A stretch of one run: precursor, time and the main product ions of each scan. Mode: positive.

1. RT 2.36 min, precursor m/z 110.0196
1. 98.5119: 100
2. 97.5164: 61
3. 88.5301: 54
4. 99.5340: 53
5. 89.5097: 49
6. 88.0219: 35

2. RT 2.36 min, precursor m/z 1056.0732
1. 943.9755: 100
2. 852.3602: 37
3. 135.0493: 31
4. 980.4890: 30
5. 1015.0341: 28
6. 915.0809: 27
7. 131.0508: 25
8. 947.0069: 25
9. 955.5887: 23
10. 291.1736: 22

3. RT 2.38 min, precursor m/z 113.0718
1. 113.0735: 100
2. 86.0587: 74
3. 101.0078: 51

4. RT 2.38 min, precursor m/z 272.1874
1. 272.1873: 100
2. 138.0966: 22
3. 208.9677: 19
4. 221.0459: 19
5. 219.1192: 19
6. 184.0632: 18
7. 247.9301: 18
8. 261.0806: 17
9. 185.0765: 16
10. 229.2403: 15

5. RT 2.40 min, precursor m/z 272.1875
1. 272.1872: 100
2. 123.1162: 29
3. 82.9871: 25
4. 244.9173: 22
5. 147.1111: 21
6. 135.0010: 20
7. 229.2193: 18
8. 141.1658: 18
9. 219.2105: 17
10. 177.9838: 16

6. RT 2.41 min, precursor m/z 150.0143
1. 150.0125: 100
2. 125.0112: 36
3. 123.0201: 34
4. 117.9426: 33
5. 127.0071: 29
6. 118.0052: 24
7. 146.0300: 23
8. 132.0021: 21
9. 88.0145: 19
10. 90.9759: 17

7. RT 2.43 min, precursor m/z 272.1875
1. 272.1871: 100
2. 116.9251: 26
3. 128.9442: 26
4. 254.9531: 23
5. 255.8812: 22
6. 187.0078: 20
7. 161.0056: 19
8. 255.0833: 19
9. 172.9727: 12
10. 98.9792: 9

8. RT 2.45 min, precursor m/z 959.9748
1. 959.9636: 100
2. 610.2013: 36
3. 624.2488: 30
4. 861.9620: 29
5. 417.9282: 27
6. 501.1828: 25
7. 640.7044: 25
8. 829.6874: 25
9. 746.3391: 24
10. 790.9539: 24

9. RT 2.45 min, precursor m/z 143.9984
1. 122.0183: 100
2. 84.9593: 59
3. 125.9870: 59
4. 129.0390: 44
5. 102.0096: 37
6. 138.0473: 27
7. 115.9615: 26
8. 125.9579: 24

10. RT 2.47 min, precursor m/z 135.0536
1. 135.0530: 100
2. 91.0574: 39

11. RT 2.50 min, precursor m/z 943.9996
1. 943.9985: 100
2. 905.7568: 31
3. 184.0687: 28
4. 827.7994: 26
5. 278.1485: 25
6. 436.7499: 25
7. 529.9657: 24
8. 498.4757: 22
9. 753.3878: 20
10. 857.4266: 20

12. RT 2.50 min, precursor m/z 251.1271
1. 251.1287: 100
2. 237.0049: 32
3. 177.0670: 29
4. 215.0345: 28
5. 234.9646: 24
6. 191.0193: 23
7. 198.9422: 23
8. 128.9489: 17
9. 229.0116: 14
10. 216.9373: 9

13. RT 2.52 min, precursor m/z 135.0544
1. 135.0533: 100
2. 91.0576: 14
3. 115.0383: 12
4. 125.0336: 11
5. 128.1732: 10
6. 127.0229: 6
7. 126.0855: 5
8. 126.0073: 4
9. 126.0453: 3

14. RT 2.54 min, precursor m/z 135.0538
1. 135.0527: 100
2. 97.9904: 15
3. 98.9713: 13
4. 108.9601: 12
5. 110.0089: 11
6. 77.9529: 11
7. 129.8402: 9
8. 132.8306: 4

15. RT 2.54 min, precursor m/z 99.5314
1. 97.0282: 100
2. 88.0257: 42

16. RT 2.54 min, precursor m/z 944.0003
1. 943.9937: 100
2. 796.0419: 13
3. 686.0276: 12
4. 763.6523: 11
5. 789.9763: 11
6. 379.3618: 10
7. 165.0587: 9
8. 870.6091: 8
9. 567.8286: 8
10. 925.8043: 8

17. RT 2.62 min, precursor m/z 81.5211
1. 79.0187: 100
2. 79.5258: 39

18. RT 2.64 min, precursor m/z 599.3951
1. 599.3876: 100
2. 510.1413: 39
3. 505.6770: 35
4. 102.0905: 34
5. 123.1171: 33
6. 482.0239: 29
7. 380.8740: 25
8. 298.1919: 24
9. 216.1207: 22
10. 436.1970: 21

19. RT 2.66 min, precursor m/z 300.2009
1. 300.1967: 100
2. 193.1385: 73
3. 123.1152: 23
4. 216.1258: 20
5. 202.1105: 12
6. 237.0597: 12
7. 257.2511: 11
8. 95.0885: 10
9. 275.0851: 10
10. 100.0496: 10

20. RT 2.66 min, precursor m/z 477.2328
1. 477.2261: 100
2. 251.0840: 29
3. 313.1123: 27
4. 90.9796: 24
5. 448.6502: 24
6. 393.4588: 23
7. 425.0616: 22
8. 308.9593: 22
9. 344.6522: 21
10. 86.0975: 21

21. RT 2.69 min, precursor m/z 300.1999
1. 300.2032: 100
2. 193.1375: 41
3. 149.0617: 24
4. 257.0820: 24
5. 292.1281: 23
6. 212.0523: 21
7. 258.9285: 21
8. 262.1806: 20
9. 298.3511: 18
10. 202.1050: 18

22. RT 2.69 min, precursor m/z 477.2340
1. 477.2307: 100
2. 395.8571: 40
3. 290.9667: 36
4. 417.0384: 36
5. 136.0729: 29
6. 408.9306: 25
7. 471.7260: 25
8. 311.2218: 24
9. 298.0935: 24
10. 363.0500: 22

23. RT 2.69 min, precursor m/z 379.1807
1. 379.1788: 100
2. 250.0909: 17
3. 249.9570: 17
4. 262.1098: 17
5. 222.8887: 16
6. 349.1752: 16
7. 221.0250: 16
8. 311.9204: 16
9. 331.2300: 16
10. 317.1655: 15

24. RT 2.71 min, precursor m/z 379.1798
1. 379.1792: 100
2. 163.0080: 23
3. 266.2054: 22
4. 320.1300: 17
5. 362.1677: 17
6. 297.1569: 16
7. 361.1696: 16
8. 199.0962: 16
9. 249.1465: 15
10. 342.3190: 14

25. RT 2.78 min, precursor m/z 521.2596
1. 521.2554: 100
2. 507.4916: 24
3. 507.3463: 23
4. 498.4839: 18
5. 384.9212: 17
6. 197.1059: 15
7. 464.5269: 15
8. 205.0445: 15
9. 369.0279: 15
10. 236.8760: 14

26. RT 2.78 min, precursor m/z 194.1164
1. 194.1126: 100
2. 154.9737: 58
3. 164.0584: 49
4. 188.9739: 47
5. 171.0711: 42
6. 184.1144: 41
7. 134.9454: 40
8. 135.0536: 38
9. 153.0017: 33
10. 136.0729: 13

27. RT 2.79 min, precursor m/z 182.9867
1. 141.9576: 100
2. 113.9640: 94
3. 172.9708: 55
4. 97.9746: 38
5. 133.9790: 38
6. 160.0632: 38
7. 125.0623: 37
8. 159.9701: 36
9. 179.9952: 34
10. 156.1346: 32

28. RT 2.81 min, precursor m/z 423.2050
1. 423.2009: 100
2. 405.1853: 22
3. 107.9720: 13
4. 181.0508: 11
5. 406.1906: 9
6. 281.1015: 9
7. 188.0647: 9
8. 320.0981: 9
9. 331.2167: 9
10. 235.0339: 8

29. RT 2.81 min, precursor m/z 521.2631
1. 507.4853: 100
2. 498.4819: 90
3. 449.9657: 58
4. 395.4775: 55
5. 508.0186: 54
6. 382.9494: 53
7. 507.5212: 48
8. 374.1578: 45
9. 442.4833: 45
10. 386.0850: 43

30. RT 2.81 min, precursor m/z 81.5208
1. 79.0182: 100

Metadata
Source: Homo sapiens
MS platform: maXis
Material: hand skin swab
Extract: ethanol-water (1:1)
Method: C18 reverse phase, ESI positive, maXis
Clinical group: healthy
Study: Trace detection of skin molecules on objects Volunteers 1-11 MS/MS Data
